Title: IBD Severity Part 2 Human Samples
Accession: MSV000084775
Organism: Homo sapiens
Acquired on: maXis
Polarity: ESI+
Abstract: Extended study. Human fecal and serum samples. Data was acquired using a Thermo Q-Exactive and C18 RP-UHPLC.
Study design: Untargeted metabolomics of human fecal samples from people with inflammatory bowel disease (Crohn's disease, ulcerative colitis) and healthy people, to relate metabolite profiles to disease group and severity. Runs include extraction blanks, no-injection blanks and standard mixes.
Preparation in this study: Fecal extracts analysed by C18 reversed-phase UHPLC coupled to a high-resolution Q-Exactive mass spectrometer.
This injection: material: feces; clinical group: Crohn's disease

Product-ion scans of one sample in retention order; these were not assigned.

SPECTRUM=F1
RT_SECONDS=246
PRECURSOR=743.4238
#质荷比	相对强度
87.045	144
89.060	347
131.071	103
133.086	999
155.067	110
177.113	155
181.091	72
221.141	105
261.135	71
288.150	69
305.157	183
327.200	109
371.229	93
375.199	80
415.259	158
419.218	103
437.232	89
508.278	83
609.828	74
644.008	160
677.866	85
710.381	93
732.417	99
732.904	171
740.400	410
740.900	527
741.397	359
741.903	105

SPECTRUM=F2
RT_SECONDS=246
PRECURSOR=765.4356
#质荷比	相对强度
133.086	580
177.112	169
221.137	253
318.171	157
331.180	169
644.012	508
762.411	999
762.907	715
763.411	330

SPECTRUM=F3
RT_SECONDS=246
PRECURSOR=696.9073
#质荷比	相对强度
87.045	138
89.061	469
95.050	71
131.069	80
133.086	999
134.092	74
175.096	88
177.113	722
210.118	112
221.137	105
239.149	145
243.122	127
265.164	114
269.136	80
283.175	123
285.136	90
287.152	219
327.205	163
331.173	257
371.225	135
377.216	72
415.249	141
416.259	127
459.279	99
463.247	92
489.270	83
503.319	67
507.282	77

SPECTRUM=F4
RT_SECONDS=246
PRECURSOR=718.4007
#质荷比	相对强度
89.060	605
111.043	166
133.086	999
134.091	184
177.113	445
199.097	149
228.129	119
239.150	153
261.138	238
262.132	162
265.153	127
283.173	324
327.204	167
349.183	231
375.208	160
393.205	322
415.254	231
420.222	121
437.229	123
463.251	182
525.293	153
620.750	136
647.658	125
696.383	141
710.389	523
710.908	423
711.408	281
714.861	134

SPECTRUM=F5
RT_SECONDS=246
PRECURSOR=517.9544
#质荷比	相对强度
88.050	91
89.060	122
95.048	96
133.086	172
233.074	104
305.159	152
349.184	172
393.215	119
437.239	121
469.127	98
478.217	124
486.902	94
493.909	98
515.937	999
516.268	888

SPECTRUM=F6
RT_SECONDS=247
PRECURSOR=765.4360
#质荷比	相对强度
89.060	301
133.086	755
155.072	121
177.114	393
239.152	217
283.181	129
327.204	210
393.214	102
415.253	107
622.027	138
633.275	105
644.009	317
699.367	110
762.404	999
762.924	737
763.398	250
763.428	303

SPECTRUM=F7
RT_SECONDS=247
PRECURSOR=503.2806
#质荷比	相对强度
89.061	200
133.085	127
166.089	136
177.108	68
261.129	69
349.183	99
376.123	68
393.212	156
437.235	110
481.260	216
483.273	71
491.908	166
500.591	83
501.259	999
501.411	123
501.592	804

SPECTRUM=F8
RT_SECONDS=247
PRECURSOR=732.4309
#质荷比	相对强度
89.060	461
131.071	151
133.086	999
134.092	84
166.089	114
177.112	284
178.118	101
195.119	121
217.106	166
219.123	108
221.142	109
261.129	199
274.142	102
283.146	103
287.147	120
305.153	186
313.178	76
327.199	98
349.186	188
393.215	199
394.216	84
419.219	106
437.234	431
463.257	108
481.263	155
482.273	131
525.287	215
644.007	132

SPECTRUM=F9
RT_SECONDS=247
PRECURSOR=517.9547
#质荷比	相对强度
89.060	130
133.086	999
177.112	162
261.136	190
265.163	130
283.188	133
349.192	174
364.887	149
393.218	215
437.232	379
438.248	155
451.986	137
481.260	297
502.895	133
506.583	190
506.920	222
515.269	160
515.936	725
516.268	521

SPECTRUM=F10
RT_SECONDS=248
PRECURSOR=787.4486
#质荷比	相对强度
90.978	162
133.089	322
371.227	287
644.024	202
645.450	131
650.771	129
720.800	142
740.873	198
765.886	119
776.421	206
776.938	144
777.320	119
784.417	999
784.920	664
785.434	479
785.923	133

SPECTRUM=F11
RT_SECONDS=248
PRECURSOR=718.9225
#质荷比	相对强度
87.045	90
89.060	575
111.045	92
131.069	81
133.086	999
155.073	118
177.114	468
181.086	45
195.123	84
217.106	56
221.140	175
239.157	95
265.166	87
283.179	167
284.175	43
287.153	101
309.191	58
327.202	164
329.160	85
331.178	64
372.232	55
375.208	85
415.253	105
419.229	56
504.298	46
622.023	63
710.387	64
710.922	61

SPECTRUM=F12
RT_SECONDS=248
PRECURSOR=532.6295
#质荷比	相对强度
89.066	92
177.111	105
178.114	126
262.926	141
305.164	121
437.235	94
441.826	113
481.265	196
488.925	217
494.236	97
497.565	96
499.904	92
501.458	97
501.577	322
525.286	193
530.256	152
530.614	999
530.942	789
